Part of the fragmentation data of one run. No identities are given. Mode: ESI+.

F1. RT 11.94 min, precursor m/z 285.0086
101.1281 ... 169 / 266.9994 ... 454 / 268.9794 ... 717 / 285.0091 ... 1000

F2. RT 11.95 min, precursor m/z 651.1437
207.2236 ... 51 / 208.9165 ... 42 / 220.9779 ... 511 / 225.1198 ... 42 / 267.0218 ... 43 / 281.0461 ... 352 / 295.0525 ... 194 / 302.9111 ... 44 / 355.0820 ... 483 / 359.0503 ... 86 / 395.2064 ... 97 / 424.4210 ... 121 / 429.0187 ... 1000 / 477.8925 ... 52 / 489.0343 ... 412 / 513.8458 ... 53 / 515.0190 ... 109 / 522.4953 ... 48 / 533.4219 ... 51 / 549.6646 ... 79 / 556.9684 ... 57 / 563.3955 ... 46 / 566.2465 ... 181 / 588.6075 ... 49 / 591.3130 ... 190 / 593.3990 ... 160 / 595.3779 ... 139 / 603.3327 ... 98 / 605.0320 ... 77 / 618.1327 ... 104 / 618.7405 ... 44 / 624.0472 ... 58 / 631.2328 ... 62 / 632.4673 ... 198 / 633.5346 ... 230 / 642.2427 ... 82

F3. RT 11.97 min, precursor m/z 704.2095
208.9621 ... 35 / 209.9104 ... 40 / 223.1029 ... 121 / 224.0198 ... 23 / 225.0469 ... 118 / 266.9929 ... 35 / 270.8957 ... 44 / 281.0571 ... 154 / 281.7669 ... 39 / 282.9315 ... 19 / 284.9708 ... 18 / 296.9003 ... 35 / 298.0727 ... 96 / 299.0629 ... 51 / 301.0512 ... 23 / 340.9625 ... 27 / 341.9155 ... 20 / 355.0655 ... 124 / 356.0360 ... 77 / 357.0463 ... 74 / 371.0906 ... 168 / 372.1201 ... 136 / 373.0590 ... 427 / 429.0488 ... 253 / 429.9971 ... 119 / 431.0649 ... 550 / 445.0417 ... 303 / 446.2569 ... 282 / 447.0212 ... 698 / 464.0925 ... 40 / 465.0150 ... 36 / 521.0697 ... 102 / 650.7129 ... 22 / 653.2244 ... 65 / 667.1835 ... 57 / 668.9517 ... 1000

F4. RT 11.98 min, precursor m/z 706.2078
191.0641 ... 37 / 223.0716 ... 81 / 225.1148 ... 152 / 228.0531 ... 38 / 281.1404 ... 92 / 282.0659 ... 37 / 297.0575 ... 76 / 299.1095 ... 292 / 300.0902 ... 45 / 301.0449 ... 53 / 356.0074 ... 232 / 357.1183 ... 318 / 358.0608 ... 101 / 359.0635 ... 93 / 362.9825 ... 37 / 371.1079 ... 155 / 373.0101 ... 457 / 374.1808 ... 112 / 375.0380 ... 173 / 430.0483 ... 52 / 431.0899 ... 591 / 432.1069 ... 151 / 433.0293 ... 764 / 445.2284 ... 215 / 446.1546 ... 185 / 447.0382 ... 650 / 448.1019 ... 499 / 449.1317 ... 631 / 465.3315 ... 56 / 523.0316 ... 84 / 648.5677 ... 44 / 655.1451 ... 132 / 669.2172 ... 79 / 670.1605 ... 327 / 671.1368 ... 1000 / 689.0615 ... 114

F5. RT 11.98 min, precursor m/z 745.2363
210.9102 ... 388 / 331.9103 ... 76 / 376.1414 ... 290 / 396.3647 ... 300 / 455.2594 ... 750 / 467.0209 ... 56 / 483.2623 ... 87 / 523.1774 ... 166 / 523.8762 ... 180 / 556.9814 ... 199 / 589.5169 ... 75 / 630.9945 ... 71 / 638.6676 ... 251 / 639.6434 ... 428 / 657.4346 ... 664 / 660.2290 ... 90 / 675.4702 ... 53 / 708.4419 ... 108 / 727.5071 ... 1000

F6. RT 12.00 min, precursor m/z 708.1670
707.1678 ... 906 / 707.4139 ... 5 / 707.8207 ... 5 / 707.9613 ... 6 / 708.1686 ... 1000 / 708.4189 ... 6

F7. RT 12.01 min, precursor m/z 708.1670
431.1194 ... 384 / 433.0627 ... 744 / 434.0646 ... 505 / 449.1269 ... 806 / 451.1953 ... 343 / 657.0096 ... 592 / 672.5120 ... 648 / 673.2733 ... 1000

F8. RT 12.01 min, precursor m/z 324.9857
81.0807 ... 83 / 104.0241 ... 99 / 112.9758 ... 27 / 121.0769 ... 76 / 140.9844 ... 29 / 159.1928 ... 93 / 177.1065 ... 66 / 181.0962 ... 400 / 183.0972 ... 28 / 187.0841 ... 192 / 191.1478 ... 89 / 201.1320 ... 86 / 205.0828 ... 50 / 207.0911 ... 134 / 211.2661 ... 17 / 226.2021 ... 207 / 229.2478 ... 66 / 231.0898 ... 65 / 236.2106 ... 269 / 238.2832 ... 33 / 250.1726 ... 78 / 251.0255 ... 119 / 252.0395 ... 50 / 261.0203 ... 70 / 265.1335 ... 88 / 267.1691 ... 356 / 270.9959 ... 48 / 279.3240 ... 65 / 283.2527 ... 63 / 289.1213 ... 58 / 293.1486 ... 236 / 295.0901 ... 49 / 307.2126 ... 1000

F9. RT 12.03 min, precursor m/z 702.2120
122.9608 ... 65 / 149.0444 ... 99 / 213.8764 ... 62 / 223.0630 ... 309 / 266.9732 ... 69 / 266.9956 ... 135 / 281.0510 ... 293 / 285.0090 ... 171 / 299.0605 ... 334 / 310.0723 ... 70 / 341.0168 ... 328 / 355.0694 ... 1000 / 359.0279 ... 178 / 422.8413 ... 63 / 429.0866 ... 142

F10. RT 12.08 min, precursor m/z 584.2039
283.0139 ... 22 / 357.1258 ... 11 / 371.3188 ... 50 / 372.1538 ... 42 / 373.0538 ... 100 / 449.3535 ... 16 / 499.2063 ... 16 / 505.1377 ... 40 / 518.7353 ... 10 / 520.2100 ... 133 / 521.0677 ... 1000 / 525.6998 ... 11 / 538.3896 ... 20 / 566.4926 ... 16 / 567.2735 ... 44

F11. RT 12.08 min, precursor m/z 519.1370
93.9508 ... 51 / 122.9240 ... 57 / 147.0651 ... 169 / 149.0446 ... 635 / 180.0111 ... 51 / 207.0575 ... 58 / 221.0831 ... 173 / 223.0636 ... 84 / 225.1025 ... 54 / 233.1609 ... 53 / 239.0968 ... 80 / 281.0505 ... 1000 / 299.0612 ... 596 / 326.9654 ... 158 / 330.7005 ... 54 / 341.0158 ... 193 / 344.9762 ... 273 / 359.0244 ... 99 / 415.0373 ... 174 / 435.4898 ... 57 / 465.4657 ... 64

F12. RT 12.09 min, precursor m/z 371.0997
91.0572 ... 28 / 101.0589 ... 19 / 111.0434 ... 46 / 129.0544 ... 40 / 133.0862 ... 22 / 149.0447 ... 51 / 163.1122 ... 19 / 223.0630 ... 21 / 266.9986 ... 624 / 268.9770 ... 32 / 270.0823 ... 14 / 281.0492 ... 115 / 285.0093 ... 1000 / 299.0605 ... 60 / 339.0423 ... 21 / 341.0291 ... 19 / 343.1116 ... 17 / 355.0693 ... 954

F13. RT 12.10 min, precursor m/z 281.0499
103.0041 ... 37 / 104.9975 ... 58 / 109.1338 ... 19 / 111.0576 ... 19 / 111.9640 ... 30 / 122.9644 ... 64 / 137.1248 ... 20 / 149.1115 ... 85 / 150.8091 ... 217 / 165.0536 ... 29 / 166.1631 ... 45 / 173.1676 ... 42 / 189.0558 ... 30 / 193.0966 ... 32 / 195.0205 ... 23 / 196.8458 ... 37 / 203.1005 ... 39 / 204.9346 ... 90 / 205.9501 ... 151 / 206.9277 ... 512 / 209.0899 ... 49 / 219.1122 ... 35 / 221.1406 ... 127 / 222.1667 ... 23 / 223.1987 ... 41 / 227.2521 ... 27 / 235.1559 ... 177 / 238.9777 ... 68 / 245.1153 ... 224 / 253.1676 ... 39 / 254.9601 ... 22 / 262.0544 ... 44 / 263.1214 ... 1000 / 264.1802 ... 67 / 265.1307 ... 32 / 266.9781 ... 71

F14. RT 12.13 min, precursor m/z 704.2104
209.0800 ... 64 / 222.9869 ... 280 / 224.9991 ... 83 / 267.1651 ... 96 / 281.1543 ... 148 / 283.0363 ... 93 / 297.0334 ... 45 / 342.0167 ... 68 / 343.0386 ... 76 / 355.0880 ... 104 / 356.1382 ... 119 / 357.0099 ... 322 / 371.0700 ... 409 / 372.1934 ... 218 / 373.1391 ... 396 / 429.1873 ... 464 / 430.1547 ... 215 / 431.0647 ... 363 / 445.0368 ... 561 / 446.0845 ... 403 / 447.1114 ... 1000 / 465.1488 ... 64 / 468.0258 ... 45 / 521.0106 ... 93 / 583.0554 ... 55 / 589.4692 ... 74 / 615.1982 ... 44 / 653.2397 ... 114 / 667.5113 ... 93 / 668.5143 ... 250 / 669.1389 ... 745 / 672.8918 ... 57 / 685.3679 ... 87 / 686.5731 ... 65 / 687.7477 ... 48 / 695.8704 ... 56

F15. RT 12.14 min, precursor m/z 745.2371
165.1022 ... 108 / 187.2293 ... 77 / 213.0793 ... 118 / 295.0908 ... 177 / 346.2739 ... 79 / 359.3258 ... 74 / 369.0754 ... 141 / 412.1098 ... 108 / 426.7582 ... 172 / 449.4288 ... 124 / 525.2360 ... 83 / 531.4028 ... 178 / 542.9209 ... 80 / 573.3457 ... 224 / 579.3707 ... 144 / 587.2627 ... 265 / 591.3325 ... 81 / 594.2943 ... 82 / 604.9273 ... 85 / 608.9262 ... 331 / 615.4267 ... 164 / 627.3505 ... 103 / 630.0482 ... 158 / 643.5813 ... 77 / 658.5257 ... 205 / 660.0405 ... 349 / 670.8859 ... 160 / 671.6788 ... 95 / 684.4808 ... 412 / 685.4199 ... 786 / 686.1770 ... 206 / 701.1226 ... 136 / 708.8611 ... 92 / 711.3975 ... 91 / 727.6219 ... 1000 / 728.4334 ... 136

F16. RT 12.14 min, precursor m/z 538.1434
120.1108 ... 545 / 149.9947 ... 521 / 223.0639 ... 565 / 294.7671 ... 539 / 356.1293 ... 442 / 356.1545 ... 449 / 417.0342 ... 1000 / 453.3783 ... 479

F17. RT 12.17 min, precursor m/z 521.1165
132.1227 ... 42 / 147.0652 ... 108 / 149.0447 ... 200 / 161.0519 ... 41 / 207.0311 ... 108 / 223.0636 ... 1000 / 225.0426 ... 403 / 249.0287 ... 49 / 260.7462 ... 46 / 269.7941 ... 38 / 269.8140 ... 39 / 281.0511 ... 761 / 299.0620 ... 476 / 309.7638 ... 50 / 370.0970 ... 45 / 400.9793 ... 155 / 415.0367 ... 159 / 437.1654 ... 48 / 450.7538 ... 53

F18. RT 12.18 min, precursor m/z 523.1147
207.0423 ... 60 / 209.1120 ... 38 / 210.9707 ... 11 / 223.0797 ... 473 / 224.2219 ... 258 / 225.0786 ... 573 / 226.1116 ... 25 / 227.1241 ... 21 / 281.0770 ... 761 / 282.1081 ... 367 / 283.1205 ... 958 / 285.1238 ... 17 / 297.0594 ... 235 / 298.2611 ... 212 / 299.1029 ... 725 / 300.2652 ... 222 / 301.0617 ... 334 / 301.9632 ... 27 / 302.9312 ... 14 / 307.9721 ... 30 / 309.1885 ... 11 / 314.9811 ... 23 / 326.3373 ... 16 / 345.1923 ... 11 / 387.1770 ... 24 / 409.1790 ... 11 / 437.1084 ... 17 / 438.7865 ... 28 / 463.2342 ... 20 / 465.3013 ... 27 / 477.3938 ... 27 / 491.0629 ... 84 / 503.0911 ... 22 / 505.0821 ... 1000 / 506.0811 ... 14 / 507.1406 ... 150

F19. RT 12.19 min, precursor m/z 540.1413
195.0506 ... 11 / 264.0836 ... 11 / 327.1682 ... 14 / 423.3079 ... 15 / 434.4002 ... 10 / 442.7187 ... 11 / 455.1435 ... 13 / 455.9275 ... 12 / 480.4102 ... 48 / 505.2964 ... 13 / 521.5660 ... 35 / 522.4453 ... 155 / 523.0453 ... 1000 / 523.6580 ... 32 / 531.3730 ... 16

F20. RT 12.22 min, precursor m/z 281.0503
72.9357 ... 153 / 95.0889 ... 22 / 123.0279 ... 62 / 137.0616 ... 28 / 139.1115 ... 211 / 147.1733 ... 34 / 149.1368 ... 93 / 150.0600 ... 99 / 150.9028 ... 48 / 152.0328 ... 18 / 153.1857 ... 48 / 155.0905 ... 14 / 165.1915 ... 29 / 167.0666 ... 34 / 169.0045 ... 13 / 172.8648 ... 22 / 175.2236 ... 31 / 179.0032 ... 81 / 193.0898 ... 29 / 195.0910 ... 29 / 205.0428 ... 337 / 205.9286 ... 350 / 207.1023 ... 620 / 211.1022 ... 72 / 219.2412 ... 25 / 223.0636 ... 217 / 224.0997 ... 74 / 227.1243 ... 17 / 235.1446 ... 133 / 245.2935 ... 246 / 263.2444 ... 1000 / 264.1266 ... 16 / 265.2005 ... 72 / 266.3351 ... 13 / 267.0550 ... 144 / 268.9671 ... 45

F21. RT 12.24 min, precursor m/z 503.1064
147.0654 ... 288 / 149.0447 ... 812 / 167.0553 ... 90 / 207.0308 ... 10 / 221.0841 ... 210 / 225.0424 ... 12 / 239.0948 ... 64 / 281.0508 ... 1000 / 299.0612 ... 611 / 324.9866 ... 11 / 326.9653 ... 257 / 341.0172 ... 196 / 344.9760 ... 309 / 359.0287 ... 127 / 399.0060 ... 18 / 415.0364 ... 454

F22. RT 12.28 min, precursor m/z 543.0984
210.9566 ... 8 / 255.1982 ... 10 / 295.1657 ... 6 / 323.8948 ... 6 / 353.0702 ... 11 / 381.0184 ... 7 / 411.2050 ... 9 / 413.2250 ... 11 / 439.0963 ... 5 / 457.5075 ... 9 / 458.1293 ... 38 / 463.1702 ... 6 / 465.1721 ... 5 / 466.3567 ... 10 / 469.3679 ... 5 / 480.1613 ... 10 / 482.7003 ... 18 / 483.5426 ... 9 / 485.1663 ... 15 / 497.0246 ... 6 / 500.4286 ... 19 / 501.3693 ... 9 / 507.1967 ... 11 / 508.3681 ... 22 / 511.2871 ... 7 / 524.3855 ... 28 / 525.3026 ... 53 / 526.1721 ... 36 / 534.8122 ... 8 / 543.0945 ... 1000

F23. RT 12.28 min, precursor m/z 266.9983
122.0600 ... 394 / 123.0812 ... 194 / 129.0736 ... 344 / 139.9936 ... 172 / 141.1324 ... 161 / 145.1044 ... 1000 / 183.0914 ... 376 / 209.0777 ... 230

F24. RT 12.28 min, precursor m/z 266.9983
81.0522 ... 75 / 107.9458 ... 34 / 121.0266 ... 83 / 122.0901 ... 41 / 123.1267 ... 260 / 127.1579 ... 107 / 129.0851 ... 137 / 136.1365 ... 49 / 145.0070 ... 241 / 151.1893 ... 225 / 155.1514 ... 117 / 163.1504 ... 189 / 166.0391 ... 73 / 169.0636 ... 345 / 172.0084 ... 40 / 173.2079 ... 55 / 177.1042 ... 311 / 179.0017 ... 93 / 181.0619 ... 51 / 182.8747 ... 33 / 193.2082 ... 184 / 195.1575 ... 70 / 196.1397 ... 63 / 203.1560 ... 128 / 206.2646 ... 55 / 207.2198 ... 78 / 208.1522 ... 212 / 209.1664 ... 322 / 211.1971 ... 156 / 221.1443 ... 238 / 224.1303 ... 66 / 225.2650 ... 190 / 231.0950 ... 175 / 248.0759 ... 147 / 249.2993 ... 1000 / 250.2110 ... 141

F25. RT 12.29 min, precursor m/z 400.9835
123.0531 ... 99 / 137.0831 ... 98 / 178.9980 ... 134 / 205.0685 ... 85 / 207.0689 ... 78 / 211.0084 ... 88 / 212.9623 ... 121 / 228.1418 ... 79 / 253.0868 ... 153 / 255.0417 ... 109 / 257.1775 ... 90 / 265.1097 ... 107 / 269.2037 ... 150 / 271.2681 ... 327 / 281.1103 ... 112 / 297.2778 ... 84 / 299.3035 ... 131 / 300.1472 ... 235 / 301.1512 ... 206 / 311.2490 ... 252 / 313.2234 ... 330 / 325.8060 ... 210 / 327.0461 ... 230 / 340.3497 ... 104 / 341.0774 ... 208 / 343.1653 ... 461 / 344.6789 ... 260 / 355.3290 ... 173 / 357.2282 ... 204 / 358.2141 ... 159 / 365.3466 ... 194 / 367.2513 ... 107 / 382.3626 ... 429 / 383.2910 ... 1000 / 384.1103 ... 161 / 392.8615 ... 114

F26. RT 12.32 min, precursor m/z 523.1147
167.0273 ... 15 / 191.0998 ... 14 / 205.0680 ... 13 / 207.1065 ... 25 / 208.9108 ... 24 / 211.1850 ... 25 / 223.0323 ... 354 / 224.1753 ... 57 / 224.9697 ... 455 / 226.9962 ... 27 / 228.2227 ... 13 / 266.9849 ... 39 / 281.0522 ... 609 / 282.1568 ... 298 / 283.0037 ... 662 / 295.1135 ... 14 / 297.0535 ... 168 / 298.0887 ... 120 / 299.0656 ... 646 / 300.1597 ... 99 / 301.0078 ... 347 / 302.0300 ... 13 / 314.0031 ... 25 / 325.3340 ... 14 / 337.1116 ... 28 / 421.4924 ... 14 / 437.2920 ... 22 / 461.0852 ... 36 / 463.2455 ... 70 / 464.1463 ... 26 / 481.5674 ... 41 / 490.9654 ... 81 / 503.8888 ... 82 / 505.0515 ... 1000 / 507.1762 ... 21 / 514.7566 ... 26

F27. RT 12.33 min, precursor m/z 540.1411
230.9358 ... 13 / 252.2582 ... 30 / 295.1351 ... 11 / 309.1792 ... 13 / 313.1214 ... 49 / 322.2293 ... 20 / 324.1292 ... 12 / 327.1898 ... 122 / 337.1846 ... 13 / 358.1893 ... 13 / 367.2961 ... 14 / 405.1255 ... 17 / 407.2121 ... 37 / 410.2119 ... 19 / 420.4153 ... 18 / 439.4688 ... 15 / 442.1585 ... 10 / 454.7545 ... 37 / 455.9055 ... 10 / 457.2261 ... 27 / 463.0807 ... 20 / 477.1081 ... 27 / 481.0515 ... 25 / 482.1276 ... 40 / 504.2876 ... 30 / 505.3393 ... 24 / 507.2120 ... 11 / 522.4714 ... 189 / 523.1768 ... 1000 / 524.0809 ... 25

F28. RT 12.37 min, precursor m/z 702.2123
206.8879 ... 23 / 223.0152 ... 179 / 225.0804 ... 52 / 227.1990 ... 23 / 267.0737 ... 28 / 281.0860 ... 147 / 296.9964 ... 183 / 299.2607 ... 29 / 315.1537 ... 20 / 341.1298 ... 24 / 355.0669 ... 312 / 359.1188 ... 28 / 371.0982 ... 477 / 415.1624 ... 32 / 429.0629 ... 444 / 445.0010 ... 1000 / 463.2398 ... 37 / 503.3306 ... 85 / 519.0018 ... 127 / 613.6995 ... 18 / 616.9847 ... 101 / 617.9327 ... 45 / 640.6981 ... 18 / 641.9733 ... 57 / 642.9749 ... 23 / 644.4929 ... 17 / 651.1129 ... 68 / 653.2209 ... 33 / 658.5282 ... 20 / 665.0822 ... 26 / 666.3273 ... 141 / 667.0875 ... 425 / 672.3256 ... 23 / 683.5767 ... 69 / 684.4206 ... 110 / 685.4449 ... 346

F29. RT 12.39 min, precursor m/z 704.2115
223.0667 ... 122 / 225.0422 ... 87 / 297.0558 ... 157 / 299.0890 ... 145 / 315.0681 ... 84 / 355.0809 ... 290 / 356.0009 ... 307 / 357.0690 ... 523 / 371.0839 ... 334 / 372.1979 ... 147 / 373.0611 ... 384 / 428.3100 ... 122 / 429.1237 ... 298 / 430.1910 ... 114 / 430.9933 ... 441 / 445.0357 ... 423 / 445.9755 ... 442 / 447.0140 ... 1000 / 504.1901 ... 89 / 519.1884 ... 96 / 521.1337 ... 145 / 535.1628 ... 70 / 569.0118 ... 159 / 585.2456 ... 76 / 618.9995 ... 180 / 619.9457 ... 69 / 630.5029 ... 182 / 641.1505 ... 91 / 643.7343 ... 132 / 645.5724 ... 97 / 668.4427 ... 329 / 669.1934 ... 955 / 685.5903 ... 283 / 686.7840 ... 380 / 687.7272 ... 167 / 695.1268 ... 274

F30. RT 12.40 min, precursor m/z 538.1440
150.0265 ... 675 / 188.0059 ... 825 / 200.9850 ... 742 / 232.0323 ... 924 / 242.0390 ... 770 / 277.0664 ... 807 / 371.1622 ... 1000 / 373.3548 ... 912 / 377.1705 ... 759 / 383.9094 ... 856

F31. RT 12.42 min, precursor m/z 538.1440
125.0227 ... 31 / 281.1353 ... 37 / 283.1942 ... 100 / 298.2238 ... 48 / 299.2117 ... 32 / 307.2858 ... 34 / 335.2121 ... 36 / 352.3377 ... 31 / 363.3190 ... 36 / 366.0710 ... 35 / 367.0239 ... 77 / 378.9104 ... 32 / 402.1819 ... 91 / 403.0890 ... 46 / 417.0219 ... 53 / 422.4994 ... 31 / 452.5237 ... 83 / 453.1671 ... 117 / 454.0089 ... 43 / 463.1340 ... 39 / 464.0693 ... 31 / 475.6947 ... 31 / 478.3934 ... 101 / 479.2612 ... 69 / 491.2279 ... 35 / 494.0781 ... 48 / 496.5251 ... 41 / 502.2282 ... 79 / 503.4433 ... 59 / 505.0128 ... 105 / 517.1994 ... 33 / 519.4711 ... 132 / 520.4536 ... 575 / 521.1906 ... 1000 / 529.2835 ... 76 / 532.0988 ... 87

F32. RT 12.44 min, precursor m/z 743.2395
293.2015 ... 186 / 309.0517 ... 150 / 363.2596 ... 213 / 412.1704 ... 247 / 425.0818 ... 198 / 445.2665 ... 191 / 473.3367 ... 312 / 475.2975 ... 181 / 485.2477 ... 238 / 489.3102 ... 184 / 491.3323 ... 258 / 544.9324 ... 243 / 553.5052 ... 153 / 567.5638 ... 158 / 595.8331 ... 169 / 613.3266 ... 372 / 615.4244 ... 170 / 622.0232 ... 181 / 629.3934 ... 198 / 649.5627 ... 178 / 658.0485 ... 1000 / 659.0425 ... 528 / 665.7085 ... 250 / 680.2677 ... 197 / 681.5863 ... 168 / 682.7667 ... 334 / 683.5390 ... 619 / 685.6925 ... 275 / 697.5692 ... 370 / 699.3401 ... 594 / 702.6168 ... 194 / 706.3374 ... 163 / 707.8019 ... 256 / 724.7887 ... 732 / 725.6835 ... 663 / 726.6005 ... 654

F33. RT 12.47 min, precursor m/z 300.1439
72.9655 ... 55 / 105.9640 ... 74 / 109.1424 ... 182 / 122.0992 ... 155 / 122.9508 ... 81 / 127.0893 ... 132 / 156.1309 ... 91 / 158.9307 ... 51 / 165.0023 ... 164 / 168.0758 ... 69 / 170.9422 ... 115 / 172.0824 ... 93 / 174.1503 ... 35 / 177.1857 ... 72 / 193.1855 ... 59 / 211.1534 ... 57 / 217.9264 ... 130 / 223.0259 ... 53 / 223.9277 ... 38 / 229.1790 ... 90 / 237.1263 ... 62 / 238.2772 ... 45 / 240.0072 ... 278 / 240.8585 ... 51 / 242.2332 ... 115 / 245.1186 ... 113 / 254.3203 ... 132 / 256.2029 ... 93 / 258.0838 ... 82 / 263.0240 ... 166 / 265.2824 ... 56 / 267.8509 ... 210 / 269.8332 ... 114 / 283.3182 ... 1000 / 284.3190 ... 123 / 290.8206 ... 72

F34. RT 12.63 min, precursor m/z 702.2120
191.2222 ... 27 / 206.8146 ... 63 / 223.0673 ... 84 / 227.1312 ... 37 / 280.9127 ... 98 / 297.0431 ... 166 / 341.0472 ... 64 / 355.0622 ... 312 / 371.1142 ... 524 / 428.0714 ... 47 / 429.0805 ... 590 / 445.0783 ... 1000 / 463.0466 ... 77 / 503.2811 ... 260 / 514.3798 ... 31 / 519.0999 ... 104 / 527.3469 ... 29 / 532.5000 ... 38 / 535.4219 ... 30 / 609.4132 ... 38 / 614.7119 ... 34 / 617.0076 ... 188 / 618.0290 ... 37 / 639.1624 ... 37 / 641.8793 ... 71 / 642.7285 ... 51 / 644.3439 ... 50 / 649.2763 ... 36 / 651.1088 ... 31 / 665.0790 ... 52 / 665.8965 ... 37 / 667.1072 ... 538 / 683.5405 ... 73 / 684.6630 ... 344 / 685.4869 ... 499 / 693.5270 ... 34

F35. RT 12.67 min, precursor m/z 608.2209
220.8330 ... 61 / 227.2108 ... 47 / 309.1971 ... 154 / 357.8619 ... 59 / 362.0232 ... 41 / 370.9811 ... 66 / 386.7304 ... 36 / 445.3048 ... 36 / 459.3627 ... 38 / 472.1059 ... 80 / 472.9548 ... 71 / 478.1968 ... 52 / 487.2233 ... 53 / 517.2934 ... 40 / 522.6243 ... 161 / 523.2934 ... 70 / 523.9833 ... 133 / 534.4667 ... 49 / 539.8870 ... 47 / 544.7087 ... 76 / 545.3353 ... 60 / 546.3315 ... 46 / 547.3235 ... 55 / 548.1761 ... 97 / 549.4899 ... 64 / 550.3164 ... 67 / 551.1229 ... 42 / 552.3150 ... 133 / 571.4605 ... 62 / 572.4381 ... 79 / 573.2861 ... 101 / 589.4999 ... 171 / 590.3930 ... 439 / 591.2642 ... 1000 / 591.9576 ... 57 / 599.5306 ... 47

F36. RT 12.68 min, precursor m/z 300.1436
108.9903 ... 47 / 123.0099 ... 75 / 140.0795 ... 245 / 155.8975 ... 24 / 164.1117 ... 209 / 168.1107 ... 162 / 180.1074 ... 44 / 185.9958 ... 30 / 200.1450 ... 133 / 204.1194 ... 155 / 212.2681 ... 258 / 214.8125 ... 77 / 233.1009 ... 65 / 235.2205 ... 42 / 238.8075 ... 184 / 240.1962 ... 146 / 241.0609 ... 253 / 242.0062 ... 232 / 245.1908 ... 113 / 246.2356 ... 43 / 253.2480 ... 156 / 256.0220 ... 43 / 258.2045 ... 72 / 264.7582 ... 48 / 276.8784 ... 29 / 282.0548 ... 732 / 283.2165 ... 1000

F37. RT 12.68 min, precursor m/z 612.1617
136.9524 ... 102 / 147.0891 ... 134 / 216.9444 ... 113 / 219.1002 ... 108 / 223.0635 ... 301 / 225.0415 ... 173 / 246.1295 ... 117 / 248.9987 ... 151 / 250.0764 ... 125 / 261.8316 ... 114 / 264.1848 ... 97 / 281.0506 ... 715 / 285.0088 ... 212 / 299.0599 ... 369 / 300.8355 ... 400 / 318.8448 ... 239 / 348.3382 ... 114 / 355.0699 ... 1000 / 357.0681 ... 181 / 357.1462 ... 478 / 505.2411 ... 100

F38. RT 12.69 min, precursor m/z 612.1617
223.0866 ... 14 / 280.9443 ... 680 / 282.9978 ... 18 / 297.0595 ... 543 / 298.9079 ... 323 / 300.9389 ... 17 / 305.3456 ... 13 / 311.3539 ... 18 / 324.8999 ... 14 / 354.9977 ... 302 / 355.9060 ... 21 / 357.0892 ... 53 / 370.9646 ... 558 / 373.0339 ... 143 / 374.3546 ... 17 / 442.1431 ... 19 / 466.6682 ... 24 / 469.5148 ... 16 / 476.0556 ... 20 / 479.3275 ... 18 / 482.1703 ... 30 / 505.0518 ... 21 / 523.3519 ... 17 / 527.0415 ... 131 / 527.9673 ... 14 / 549.0923 ... 21 / 551.6175 ... 23 / 552.4755 ... 31 / 554.4290 ... 25 / 575.5057 ... 13 / 577.4587 ... 22 / 578.3797 ... 13 / 592.7980 ... 65 / 594.2658 ... 380 / 595.0350 ... 1000 / 604.9811 ... 26

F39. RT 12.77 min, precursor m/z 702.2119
222.9994 ... 209 / 224.9627 ... 59 / 227.1550 ... 59 / 271.2764 ... 51 / 281.0331 ... 88 / 297.0568 ... 165 / 299.2308 ... 58 / 340.8176 ... 51 / 354.9610 ... 478 / 371.0766 ... 567 / 428.2399 ... 125 / 429.0793 ... 590 / 444.2736 ... 69 / 445.0785 ... 1000 / 463.0815 ... 64 / 503.2234 ... 263 / 517.2331 ... 60 / 519.0161 ... 60 / 546.0870 ... 73 / 557.8196 ... 71 / 581.0369 ... 62 / 587.3215 ... 60 / 616.8408 ... 236 / 617.8621 ... 61 / 628.4136 ... 49 / 641.9982 ... 58 / 642.9695 ... 151 / 644.3517 ... 85 / 650.9493 ... 49 / 653.2184 ... 48 / 664.1562 ... 72 / 666.9566 ... 787 / 668.4529 ... 54 / 683.5913 ... 136 / 684.4871 ... 242 / 685.4058 ... 712

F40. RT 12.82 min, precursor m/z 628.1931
102.0908 ... 41 / 106.0982 ... 15 / 123.1159 ... 18 / 133.0856 ... 51 / 149.0453 ... 51 / 165.0867 ... 17 / 209.0481 ... 21 / 221.0835 ... 73 / 223.0636 ... 237 / 225.0434 ... 57 / 236.2503 ... 17 / 244.1538 ... 50 / 251.7814 ... 20 / 266.9995 ... 87 / 281.0510 ... 244 / 285.0095 ... 215 / 286.8255 ... 17 / 297.0824 ... 43 / 299.0616 ... 180 / 300.8357 ... 25 / 318.8506 ... 17 / 328.8337 ... 42 / 341.0166 ... 70 / 341.6896 ... 16 / 355.0695 ... 1000 / 359.0288 ... 53 / 371.1005 ... 46 / 400.9829 ... 35 / 429.0878 ... 23 / 430.8928 ... 17 / 434.2040 ... 13 / 462.3680 ... 17 / 472.5363 ... 19 / 500.0951 ... 15 / 582.3806 ... 23 / 610.4166 ... 26

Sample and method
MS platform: LTQ Velos ETD
Run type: blank
Method: LC-MS/MS lipidomics positive mode
Project: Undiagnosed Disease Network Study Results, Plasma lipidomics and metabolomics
